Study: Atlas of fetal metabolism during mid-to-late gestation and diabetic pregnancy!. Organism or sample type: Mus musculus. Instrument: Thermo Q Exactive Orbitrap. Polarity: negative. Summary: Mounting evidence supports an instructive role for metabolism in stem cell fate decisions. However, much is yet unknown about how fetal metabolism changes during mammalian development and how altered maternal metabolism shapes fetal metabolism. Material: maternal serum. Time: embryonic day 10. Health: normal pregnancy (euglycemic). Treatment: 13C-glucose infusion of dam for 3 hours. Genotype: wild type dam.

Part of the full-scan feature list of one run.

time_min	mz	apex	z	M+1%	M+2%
10.35	194.9174	2.2e5	-	-	-
10.35	406.0131	1.1e5	-	-	-
10.35	182.9338	1.1e5	-	-	-
10.35	185.1102	9.9e4	-	-	-
10.35	316.8710	8.3e4	-	-	-
10.35	434.8223	7.9e4	-	-	-
10.35	292.8939	7.3e4	-	-	-
10.35	412.8405	6.8e4	-	-	-
10.35	79.9554	5.7e4	-	-	-
10.35	330.8494	5.7e4	-	-	-
10.35	198.9175	5.5e4	-	-	-
10.35	194.9380	5.5e4	-	-	-
10.35	236.8824	4.7e4	-	-	-
10.35	466.9702	4.5e4	-	-	-
10.35	330.8401	4.3e4	-	-	-
10.35	134.9143	3.3e4	-	-	-
10.35	367.0084	2.9e4	-	-	-
10.35	197.9212	2.8e4	-	-	-
10.35	196.9513	2.6e4	-	-	-
10.35	182.9759	2.1e4	-	-	-
10.35	412.8521	2.1e4	-	-	-
10.35	180.9411	2.0e4	-	-	-
10.35	168.9619	1.9e4	-	-	-
10.35	279.2318	1.8e4	-	-	-
10.35	170.0807	1.8e4	-	-	-
10.35	256.8889	1.7e4	-	-	-
10.35	325.1829	1.5e4	-	-	-
10.35	163.0597	1.4e4	-	-	-
10.40	405.0435	4.1e5	1	10	-
10.40	336.8572	2.3e5	-	-	-
10.40	194.9573	2.1e5	-	-	-
10.40	194.8524	2.0e5	-	-	-
10.40	96.9326	1.8e5	-	-	-
10.40	96.9489	1.6e5	-	-	-
10.40	218.9036	1.3e5	-	-	-
10.40	232.8819	1.2e5	-	-	-
10.40	628.9464	5.0e4	-	-	-
10.40	456.8050	4.3e4	-	-	-
10.40	352.8310	4.3e4	-	-	-
10.40	329.0458	4.0e4	-	-	-
10.40	96.9645	3.8e4	-	-	-
10.40	182.9735	3.1e4	-	-	-
10.40	427.9941	3.0e4	-	-	-
10.40	474.9210	2.9e4	-	-	-
10.40	103.0133	2.5e4	-	-	-
10.40	261.1484	2.1e4	-	-	-
10.40	218.9123	2.1e4	-	-	-
10.40	316.8798	2.1e4	-	-	-
10.40	398.9671	1.9e4	-	-	-
10.40	216.9798	1.5e4	-	-	-
10.40	129.0333	1.3e4	-	-	-
10.46	175.0143	5.5e5	-	-	-
10.46	130.0210	3.7e5	-	-	-
10.46	118.9404	3.3e5	-	-	-
10.46	176.0177	2.3e5	1	20	-
10.46	85.0278	1.8e5	-	-	-
10.46	131.0243	1.3e5	-	-	-
10.46	308.0466	1.2e5	-	-	-
10.46	182.8956	9.3e4	-	-	-
10.46	270.9242	7.5e4	-	-	-
10.46	394.9651	6.1e4	-	-	-
10.46	238.8900	5.5e4	-	-	-
10.46	218.9428	4.0e4	-	-	-
10.46	296.9203	3.4e4	-	-	-
10.46	314.8844	3.4e4	-	-	-
10.46	184.8919	3.0e4	-	-	-
10.46	103.0020	2.8e4	-	-	-
10.46	427.0254	2.3e4	-	-	-
10.46	249.1485	2.2e4	-	-	-
10.46	448.9764	2.0e4	-	-	-
10.46	136.9509	2.0e4	-	-	-
10.46	116.9054	1.3e4	-	-	-
10.51	216.9170	1.2e5	-	-	-
10.51	158.9327	6.3e4	-	-	-
10.51	275.0162	5.6e4	-	-	-
10.51	272.9133	4.3e4	-	-	-
10.51	86.0311	4.1e4	-	-	-
10.51	258.9905	4.0e4	-	-	-
10.51	433.0109	4.0e4	-	-	-
10.51	173.0672	3.5e4	-	-	-
10.51	173.0313	3.5e4	-	-	-
10.51	336.8666	2.9e4	-	-	-
10.51	374.8972	2.6e4	-	-	-
10.57	288.9859	3.1e5	1	24	15
10.57	442.0148	1.2e5	-	-	-
10.57	93.0329	3.3e4	-	-	-
10.57	291.2167	2.8e4	-	-	-
10.57	314.8943	2.6e4	-	-	-
10.57	335.0335	2.0e4	-	-	-
10.57	182.9430	1.4e4	-	-	-
10.57	137.0259	1.2e4	-	-	-
10.62	313.0639	3.2e5	-	-	-
10.62	310.9675	1.2e5	1	34	-
10.62	182.9364	1.1e5	-	-	-
10.62	411.0407	9.0e4	-	-	-
10.62	182.9711	8.9e4	-	-	-
10.62	583.1710	8.1e4	-	-	-
10.62	605.1545	7.3e4	-	-	-
10.62	335.0457	7.2e4	-	-	-
10.62	244.9632	5.0e4	-	-	-
